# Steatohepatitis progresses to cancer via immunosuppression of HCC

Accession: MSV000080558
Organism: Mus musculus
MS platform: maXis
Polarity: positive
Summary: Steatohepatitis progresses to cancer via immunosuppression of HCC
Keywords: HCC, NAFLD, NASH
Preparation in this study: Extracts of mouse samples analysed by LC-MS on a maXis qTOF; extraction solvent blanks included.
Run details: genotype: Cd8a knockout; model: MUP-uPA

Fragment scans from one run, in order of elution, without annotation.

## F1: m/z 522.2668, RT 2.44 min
large (>50%):
438.2306 522.2607
medium (10-50%):
86.0962 116.0695 150.0586 187.1129 198.1147 213.1235 216.1217 229.1203 229.1594 230.1439 243.1125 250.1285 261.0983 279.1338 293.1450 327.1574 340.1578 359.1861 467.2510 486.2378 498.2024 504.2564 507.5064 519.2789 520.2505 520.2881

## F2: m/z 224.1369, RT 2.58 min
large (>50%):
125.0858 193.1234 224.1352
medium (10-50%):
93.0760 96.0823 106.0584 110.0501 120.0865 126.0915 130.0779 131.0770 131.9718 132.0714 139.0915 141.9614 146.9684 167.0836 171.0976 175.1289 181.0878 192.1356 193.0972 201.1307 202.1402 214.1405

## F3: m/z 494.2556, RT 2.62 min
large (>50%):
494.2509
medium (10-50%):
84.0441 86.0970 116.0725 129.1067 136.0777 159.0921 178.0888 196.0974 202.1253 214.1110 248.1283 345.1783 379.1943 400.2322 440.2112 491.2419 492.2853
small (<10%):
120.0810 130.0886 146.0635 173.0966 200.1321 213.1326 279.1367 325.1534 376.2144 492.7410

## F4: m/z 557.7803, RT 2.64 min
large (>50%):
120.0818 557.7843
medium (10-50%):
86.0957 110.0739 127.0925 132.1034 136.0779 143.1191 155.0821 191.1209 201.1261 215.1282 219.1142 219.1384 229.1203 299.1775 326.1714 327.1345 348.1585 357.1785 415.1993 472.2735 499.7514 533.2380 537.1755 555.2699 555.3334 556.2420

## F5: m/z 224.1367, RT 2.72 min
large (>50%):
224.1360
medium (10-50%):
76.0200 99.0427 124.0802 125.0848 126.0930 129.0882 139.0918 146.0648 147.0899 157.1101 159.0877 174.9940 176.0284 177.0442 181.0278 192.0574 193.0970 193.1230 196.1156 199.0132 199.1239 199.1420 201.1389 204.0874 205.1501 207.1613 213.1311

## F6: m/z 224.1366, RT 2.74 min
large (>50%):
224.1358
medium (10-50%):
124.0802 125.0900 131.0488 164.0271 164.1064 167.0782 200.0907 200.1225
small (<10%):
105.0352 110.0704 111.0463 115.0867 143.1071 145.0697 156.0980 158.9978 159.0875 168.0962 178.0516 179.0907 201.1311 205.1059 206.0443 207.1064 208.1513 215.1336 217.0219

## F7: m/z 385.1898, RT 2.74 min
large (>50%):
263.1437 385.1899
medium (10-50%):
86.0954 110.0753 121.0460 123.0548 127.0848 137.0759 143.1255 155.0813 195.0764 207.1239 209.1255 215.1524 229.1562 240.1153 245.1137 256.1671 258.1459 268.1676 295.2083 314.1530 324.1859 325.2158 331.2272 365.2024 366.2480 383.2406

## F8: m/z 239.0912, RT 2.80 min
large (>50%):
239.0908
medium (10-50%):
79.0551
small (<10%):
81.0358 87.0443 95.0591 95.0884 114.0856 123.0470 124.0922 128.1064 132.0817 135.0820 137.0907 143.0698 150.9959 168.0970 180.0146 184.0760 186.9303 192.0519 203.0708 211.1397 216.1070 219.2190 221.1550 237.0351 237.2278

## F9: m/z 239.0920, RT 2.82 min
large (>50%):
239.0888
medium (10-50%):
202.0990
small (<10%):
81.0341 82.0642 123.1162 129.0746 131.0721 133.0827 165.9995 168.1047 185.1431 192.0864 192.2406 194.1158 210.0952 210.1613 212.1487 222.1572 223.1390 227.0207 230.0813

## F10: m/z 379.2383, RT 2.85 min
large (>50%):
217.1377 244.1651 377.1939 379.2364
medium (10-50%):
86.0976 104.0523 120.0808 147.1141 172.1167 185.1652 218.1421 227.1474 245.1380 245.1733 328.2039 355.2443 357.2259
small (<10%):
207.1328 215.1378 220.1166 286.0806 313.7250 325.1931 329.2069 347.1873 361.2025 363.1576 374.4595

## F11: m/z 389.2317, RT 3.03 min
large (>50%):
86.0958 120.0807 387.2341
medium (10-50%):
87.1024 121.0866 122.1166 129.1009 146.0679 147.1166 156.0998 166.0799 167.0887 174.0744 175.0788 187.1168 191.1240 219.1150 244.1696 249.1251 260.1975 291.1774 304.1779 313.1607 342.8126 360.1495 373.2855 373.8578 387.1928

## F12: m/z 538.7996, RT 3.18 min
large (>50%):
432.7240
medium (10-50%):
86.0971 136.0791 185.1690 213.1285 213.1622 233.1286 433.2324 433.7315 538.7919
small (<10%):
120.0775 130.0654 167.0860 186.1674 211.1142 215.1284 217.1378 245.1243 255.1583 261.1293 262.1297 303.1736 332.1623 419.2499 519.1529 536.2195 536.3010 537.2825

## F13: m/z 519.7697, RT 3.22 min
large (>50%):
120.0827 519.7718
medium (10-50%):
86.0960 129.1035 143.1192 151.0676 167.0813 177.1047 185.1333 188.0743 200.1430 201.1252 230.1393 233.0975 233.1331 235.1541 243.1386 245.1382 261.0892 341.0955 405.2450 408.1962 411.2114 411.8135 464.2609 499.6015 517.2590 517.3159

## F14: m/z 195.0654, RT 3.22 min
large (>50%):
195.0642
medium (10-50%):
133.1021
small (<10%):
81.0724 107.0624 133.9475 135.0474 141.9729 151.1197 164.0813 171.0528 183.0344 193.1396

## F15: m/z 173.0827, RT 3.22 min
large (>50%):
87.0425
medium (10-50%):
150.0162 155.0703 173.0809
small (<10%):
116.9859 124.9720 139.0142 143.9897 146.0553 156.1058 157.0858

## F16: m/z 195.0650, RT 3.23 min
large (>50%):
195.0640
small (<10%):
89.0594 109.0277 133.0404 133.0931 135.0484 136.9378 150.0967 151.0410 151.1019 153.9908 155.9731 165.9885 181.0668 183.1490 186.0708 188.1778 193.0394

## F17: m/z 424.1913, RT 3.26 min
large (>50%):
180.1033 303.1733
medium (10-50%):
181.1056 304.1744
small (<10%):
116.0715 120.0850 131.0916 138.0921 168.1393 190.0912 196.1328 201.1296 310.1807 366.2629 381.2322 422.1790 422.2365 422.2542 422.2958

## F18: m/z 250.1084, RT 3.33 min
large (>50%):
250.1114
medium (10-50%):
86.0946 141.0717 164.0466 177.8285 179.0563 193.1702 207.1074 216.1348
small (<10%):
136.0058 174.0435 198.1120 205.0661 208.1378 225.0700 239.0979

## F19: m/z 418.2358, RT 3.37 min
large (>50%):
180.1064 193.0975 294.1582 303.1715 416.2327
medium (10-50%):
104.0581 112.0785 116.0759 132.0798 155.0927 156.0896 157.1367 158.0932 170.0649 177.2012 205.0969 229.1595 249.1604 267.1767 286.1537 293.1454 295.1646 301.1525 303.1358 305.1816 336.2120 402.2020 416.1777

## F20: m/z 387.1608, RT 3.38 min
large (>50%):
180.1033
medium (10-50%):
181.1065 303.1739 305.1899 385.1715
small (<10%):
110.0661 116.0715 121.0886 127.0863 134.0962 135.0811 140.0711 183.1214 217.1622 223.1140 229.0962 237.0997 241.1214 245.1308 253.1587 273.1265 289.2192 313.1922 331.1816 343.1682 353.1769 369.2519 385.2185

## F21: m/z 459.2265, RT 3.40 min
large (>50%):
180.1045 303.1726
medium (10-50%):
244.0983 304.1776 459.2281
small (<10%):
86.0986 120.0823 157.0642 181.1061 215.1369 237.1254 245.1116 290.1000 301.1553 305.1867 317.1726 319.1936 324.1685 334.1427 417.2244 439.2466 442.2513 443.2659 456.2393 456.2742 456.3150 457.2231 457.2632

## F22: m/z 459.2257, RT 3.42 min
large (>50%):
180.1054 303.1720
medium (10-50%):
304.1743 457.2695 459.2209
small (<10%):
86.0956 96.0817 116.0704 157.0642 169.1056 177.1385 181.1061 187.1449 235.1486 244.1011 272.1003 290.1041 291.1010 305.1814 324.1511 334.1453 335.1488 344.1693 398.2089 421.2503 433.7346 439.2261 457.1693

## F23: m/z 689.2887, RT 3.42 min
large (>50%):
689.2864
medium (10-50%):
215.1461 343.1642 344.1781 345.1795 464.2145 565.3124 591.3237 687.2775
small (<10%):
86.0952 136.0819 180.1031 271.1359 285.1605 305.1941 409.1993 449.1629 459.1612 465.1968 468.2600 469.2579 538.1660 589.2904 680.3746 686.2669 686.4196 687.3237 687.3810

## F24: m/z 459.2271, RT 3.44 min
large (>50%):
180.1038 303.1734
medium (10-50%):
124.0775 157.0629 244.0979 290.1043 304.1742 457.2465 459.2258
small (<10%):
86.0944 136.0809 144.0856 162.0929 170.0605 179.0946 181.1076 244.1584 272.0940 299.1355 303.1348 305.1760 334.1415 344.1630 425.2456 426.2084 445.8784 456.7076 457.7018

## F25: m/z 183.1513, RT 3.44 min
large (>50%):
183.1551
medium (10-50%):
156.1383 157.1422
small (<10%):
85.0850 100.0767 113.9645 136.0819 137.1004 138.0627 141.9628 151.0977 156.0976 159.8837 159.9723 160.1307 161.0652 162.0724 172.1127

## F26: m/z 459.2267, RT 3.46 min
large (>50%):
180.1034 303.1753
medium (10-50%):
86.0958 457.2415 459.2254
small (<10%):
120.0809 129.0690 132.1038 157.0596 177.0962 181.1077 183.1509 197.0794 227.1753 231.1736 244.0992 245.1843 268.1212 275.1824 285.1717 304.1734 326.2452 334.1459 360.1505 439.2552 448.2351 456.2841 457.3495

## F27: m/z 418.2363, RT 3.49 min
large (>50%):
418.2313
medium (10-50%):
86.0956 180.1039 193.1015 227.1161 249.1582 293.1516 294.1592 321.1829 398.1683 416.2182
small (<10%):
117.0686 120.0812 132.1038 133.1011 166.0898 176.0745 188.0724 205.0996 228.1202 253.1617 283.1164 301.1147 303.1726 319.1805 399.1790 416.1760 416.2520

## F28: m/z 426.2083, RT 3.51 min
large (>50%):
180.1034
medium (10-50%):
305.1884 409.2539
small (<10%):
86.0963 99.0830 123.0816 133.0884 179.0916 181.1076 213.1643 228.1156 232.1060 241.0697 276.1664 291.1866 300.1302 306.1916 311.2327 328.2462 346.2595 351.1540 352.2395 371.2582 406.2644 411.2522 415.1913 424.1934 424.2326

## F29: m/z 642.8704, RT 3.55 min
large (>50%):
642.8699
medium (10-50%):
136.0752 180.1018 201.1292 295.1454 640.3410
small (<10%):
116.0686 120.0800 169.1342 171.1172 187.1021 187.1512 195.0837 211.1432 212.1031 229.1271 255.1366 262.0619 296.1399 303.1757 333.2798 364.2004 399.1715 420.7176 515.2775 640.7109 640.8188 641.3195

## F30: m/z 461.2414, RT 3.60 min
large (>50%):
180.1038
medium (10-50%):
305.1885 461.2438
small (<10%):
120.0831 126.0911 131.0878 139.0523 157.0654 158.0623 167.0820 181.1058 182.1176 225.0912 232.1015 257.0907 275.1180 306.1918 325.2197 327.2042 338.1248 458.3088 459.2103 459.2623

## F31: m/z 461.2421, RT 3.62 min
large (>50%):
180.1040 305.1890
medium (10-50%):
306.1959 459.2616
small (<10%):
86.0949 120.0852 123.0441 132.1014 136.0797 157.0592 158.0615 181.1061 182.1197 307.1937 328.1485 345.1828 351.1459 387.2606 407.2379 413.2095 413.7335 417.2982 423.1830 442.2228 447.3222 459.1102 459.2034 459.6794

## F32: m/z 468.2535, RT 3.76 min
large (>50%):
344.1775 466.2398 468.2497
medium (10-50%):
133.0996 145.1071 169.1019 180.1060 211.1249 212.1324 226.1524 255.1746 277.2127 295.2286 302.2095 341.1574 342.1633 345.1835 346.1850 412.1563 424.2651 433.2435 438.2186 442.2746 454.2464 465.2458 465.2616 465.3215
small (<10%):
448.7104

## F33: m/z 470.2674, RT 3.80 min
large (>50%):
345.1834 470.2664
medium (10-50%):
166.0878 285.1642 295.2285 344.1742 346.1969 468.2598
small (<10%):
83.0857 111.0419 116.0736 124.0751 158.1012 162.0921 167.0949 182.0902 225.1444 247.0989 271.1527 272.1531 277.2273 295.1589 345.1391 369.2494 433.2722 449.1508 467.2596 467.3077

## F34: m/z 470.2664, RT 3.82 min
large (>50%):
345.1829 470.2680
medium (10-50%):
115.0751 119.0870 129.0699 164.0763 180.1049 259.1374 277.2193 289.2175 295.2294 300.1440 343.1661 344.1815 345.1517 346.1834 468.1990 468.2552 468.3118
small (<10%):
239.1429 271.7078 285.1638 309.1092 353.2512 377.2867 433.2658 451.2935 463.2751

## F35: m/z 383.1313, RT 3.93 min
large (>50%):
301.1548
medium (10-50%):
273.1602 302.1627 383.1286
small (<10%):
87.0353 121.1043 165.1013 198.1276 199.0913 213.1368 214.1530 227.1206 243.1172 243.1517 256.1681 274.1651 286.1291 303.1549 321.1755 334.6653 336.1953 347.1861 357.1961 365.2404 368.1444 381.1728 381.2372 381.2789

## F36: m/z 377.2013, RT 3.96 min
large (>50%):
277.2158 295.2302
medium (10-50%):
99.0819 133.1020 151.1126 161.1349 163.1159 179.1444 189.1154 259.2104 277.1296 278.2199 296.2378 299.1493 357.2424 375.1677 375.1984 375.2536
small (<10%):
79.0548 109.0998 120.0835 171.0910 171.1107 249.2184 323.1939 359.1810 359.2141 361.1685

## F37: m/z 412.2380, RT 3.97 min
large (>50%):
277.2139 279.2354 295.2271 412.2341
medium (10-50%):
121.1016 137.0609 151.1138 161.1340 162.1071 163.1164 176.0794 179.1509 184.1422 196.9834 213.1549 260.1992 280.2421 301.0958 317.2078 342.9858 346.2000 359.2619 363.4258 373.6855 381.1940 394.2433 397.1679 410.2288

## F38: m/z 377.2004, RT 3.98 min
large (>50%):
277.2196
medium (10-50%):
95.0861 99.0818 151.1115 161.1349 163.1129 179.1459 189.1171 259.2157 278.2234 295.2296 296.2372 357.2436 375.2027
small (<10%):
81.0691 121.1036 227.1277 241.1946 249.1577 279.2225 282.1328 285.2032 325.2207 340.1812 344.2418 357.1927 359.1836 375.1610

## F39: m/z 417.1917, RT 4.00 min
large (>50%):
319.2273 335.2215 417.1888
medium (10-50%):
116.0695 121.0662 131.0876 180.1026 187.1539 195.1042 197.1011 209.1278 215.0948 271.1512 272.1759 290.1080 291.1004 295.1497 295.2105 299.1423 299.1664 317.2089 320.2270 381.1598 399.1868 399.2321 409.7473 415.1977 415.2971

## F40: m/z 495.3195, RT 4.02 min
large (>50%):
213.1249
medium (10-50%):
184.0772 214.1288 312.1907
small (<10%):
86.0950 116.0708 147.1178 156.1406 161.1143 169.1070 184.1394 197.1361 229.1615 234.1384 247.0895 254.2190 257.1296 283.2010 294.0149 370.1479 380.2561 462.2712 478.3039 480.2827 480.9373 490.9350 493.2325 493.2683

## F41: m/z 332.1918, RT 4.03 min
large (>50%):
332.1908
medium (10-50%):
173.1349 201.1291 211.1105 219.1395 255.1648 267.1740 315.1619
small (<10%):
131.0881 135.0839 161.0928 165.0731 209.1520 220.1419 225.1643 237.1528 239.1394 256.1632 285.1597 285.1936 295.2188 313.1792 313.2228 315.2005 315.2338 316.1410 317.1468 330.3364

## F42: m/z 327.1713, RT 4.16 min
large (>50%):
327.1696
medium (10-50%):
311.2977
small (<10%):
107.0920 115.0552 123.1174 139.0784 160.0451 169.1608 173.1231 183.1490 187.1121 189.1501 191.0796 192.1706 201.0995 202.0820 215.1059 216.0673 230.0729 253.2014 257.2607 274.1440 278.1474 287.1483 289.1915 291.2068 318.6760 325.2263

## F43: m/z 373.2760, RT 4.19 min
large (>50%):
371.2589 373.2712
medium (10-50%):
145.1009 149.1051 159.1154 161.1311 169.1077 209.1237 209.1509 211.1476 217.1621 221.1598 225.1668 225.1957 227.1368 233.1590 235.1649 248.1778 249.1889 326.2204 332.7173 337.2601 353.2452 354.1497 355.2609 356.2680 357.2064 371.2044

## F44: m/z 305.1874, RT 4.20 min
large (>50%):
180.1036
medium (10-50%):
181.1086
small (<10%):
120.0821 121.0916 138.0953 145.0698 162.0922 177.0957 179.1357 182.1154 287.1810 290.2109 305.1873

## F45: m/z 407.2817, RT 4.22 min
large (>50%):
353.2499 371.2574 407.2878
medium (10-50%):
119.0877 135.1181 159.1153 161.1349 197.1361 209.1384 211.1487 270.2010 317.2280 325.2501 333.2218 335.2414 351.2221 354.2543 369.2448 370.2519 372.2563 387.2561 388.2957 389.2679 405.1917 405.2671
small (<10%):
121.1032 245.1565 297.1942

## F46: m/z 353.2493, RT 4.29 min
large (>50%):
353.2480
medium (10-50%):
81.0701 133.0999 134.1056 145.1038 157.1015 159.1280 173.1302 179.1070 181.0939 189.0690 199.1537 200.2020 233.2856 237.1253 242.1260 245.1617 253.1886 269.1923 273.1880 284.1578 287.1522 287.2132 312.1980 335.2406 346.2086 351.1964 351.2218

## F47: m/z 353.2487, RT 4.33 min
large (>50%):
353.2487
medium (10-50%):
86.0956 109.1017 111.0820 123.1234 135.0438 147.0859 151.1176 157.0996 173.1017 181.1041 183.1134 189.1284 197.1327 223.1544 233.1314 264.2184 269.1912 273.1421 278.1507 287.1974 289.2245 301.1469 315.2007 335.2378 335.2993 351.1300 351.2318

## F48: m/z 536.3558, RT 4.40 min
large (>50%):
536.3596
medium (10-50%):
159.1172 502.3167 533.3187 534.3135
small (<10%):
102.0557 120.0822 145.0983 148.0631 149.0975 166.0877 171.1173 199.0948 213.1218 223.1475 227.1705 229.1601 256.0502 300.1540 336.1878 393.2066 453.2321 501.3712 519.3893 520.3157 521.3590 533.2184 534.2495

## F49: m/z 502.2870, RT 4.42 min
large (>50%):
144.0807 274.1920 353.2501 499.2086 499.2847 500.2596
medium (10-50%):
159.1181 161.1332 183.1532 194.1584 201.1083 205.1370 227.1544 231.1030 275.1945 291.1439 297.1813 307.2486 351.2246 371.2565 389.2643 392.7105 429.2670 465.3306 484.3026 499.7861 500.3385 500.3680

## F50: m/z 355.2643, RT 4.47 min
large (>50%):
355.2652
medium (10-50%):
95.0885 109.1017 119.0873 143.0858 149.0986 199.1492 213.1660 247.1744 265.2539 299.2108 317.2236 319.2523 337.2543 353.2401
small (<10%):
107.0834 133.1052 157.1031 161.1298 177.1370 213.8096 289.2187 290.2216 295.2088 312.1780 335.1757 335.2239 339.2226

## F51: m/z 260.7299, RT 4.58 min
large (>50%):
112.0771 113.0639 131.0891 183.0370 199.0970 214.1197 215.1139 233.0794 234.2023 236.2119 243.0921 243.2207 245.1328 251.1226 251.2053
medium (10-50%):
93.0740 129.1396 146.1212 152.1546 187.0315 193.1136 193.1651 200.1502 235.1820 243.0427 245.2052 246.1392 254.2051
